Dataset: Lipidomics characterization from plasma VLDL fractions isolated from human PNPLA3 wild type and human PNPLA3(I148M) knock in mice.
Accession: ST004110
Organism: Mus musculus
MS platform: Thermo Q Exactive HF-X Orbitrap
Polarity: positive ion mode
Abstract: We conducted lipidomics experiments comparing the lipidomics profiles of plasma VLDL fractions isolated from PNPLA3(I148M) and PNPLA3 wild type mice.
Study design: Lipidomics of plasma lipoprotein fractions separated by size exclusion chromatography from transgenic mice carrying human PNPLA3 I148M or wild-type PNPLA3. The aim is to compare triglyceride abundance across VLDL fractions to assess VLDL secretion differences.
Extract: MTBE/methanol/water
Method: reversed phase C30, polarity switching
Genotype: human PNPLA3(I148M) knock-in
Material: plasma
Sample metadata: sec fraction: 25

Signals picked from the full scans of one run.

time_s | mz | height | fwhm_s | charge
1317 | 984.8786 | 1.7e6 | 147 | -
1317 | 860.8073 | 1.6e6 | 7 | 1
1317 | 247.2421 | 1.4e6 | 6 | 1
1317 | 229.1947 | 1.2e6 | 4 | -
1317 | 916.8340 | 1.2e6 | 14 | -
1317 | 273.2576 | 1.2e6 | 6 | -
1317 | 702.6523 | 1.2e6 | 10 | 1
1317 | 233.2264 | 1.1e6 | 6 | -
1317 | 219.2108 | 1.1e6 | 6 | -
1317 | 454.3742 | 1.0e6 | 466 | -
1317 | 305.2471 | 8.8e5 | 5 | -
1317 | 352.3209 | 8.2e5 | 11 | -
1318 | 690.6192 | 1.9e8 | 5 | 1
1318 | 695.5742 | 5.3e6 | 7 | 1
1318 | 681.6512 | 5.1e6 | 346 | -
1318 | 243.2109 | 3.0e6 | 6 | 1
1318 | 391.2840 | 2.0e6 | 8 | 1
1318 | 287.2732 | 1.8e6 | 6 | -
1318 | 259.2420 | 1.6e6 | 6 | 1
1318 | 203.1795 | 1.5e6 | 6 | -
1318 | 217.1951 | 1.2e6 | 4 | -
1318 | 838.7871 | 1.0e6 | 6 | 1
1318 | 201.1640 | 9.1e5 | 5 | -
1318 | 685.6249 | 8.3e6 | 159 | -
1318 | 702.6227 | 7.4e6 | 223 | -
1318 | 657.5934 | 1.7e6 | 13 | 1
1318 | 436.3576 | 1.5e6 | 10 | -
1318 | 699.6043 | 1.3e6 | 24 | -
1318 | 380.3372 | 9.1e5 | 341 | -
1318 | 236.1870 | 9.0e5 | 14 | -
1318 | 244.1909 | 8.3e5 | 243 | -
1319 | 834.7918 | 2.3e6 | 5 | 1
1319 | 665.6561 | 1.9e6 | 48 | 1
1319 | 663.4542 | 1.8e6 | 10 | 1
1319 | 303.1802 | 9.9e5 | 10 | -
1319 | 323.2985 | 9.0e5 | 12 | -
1321 | 930.8494 | 5.3e6 | 13 | 1
1321 | 742.6509 | 9.3e5 | 5 | 1
1322 | 716.6346 | 2.0e6 | 8 | -
1322 | 954.8494 | 1.0e6 | 6 | -
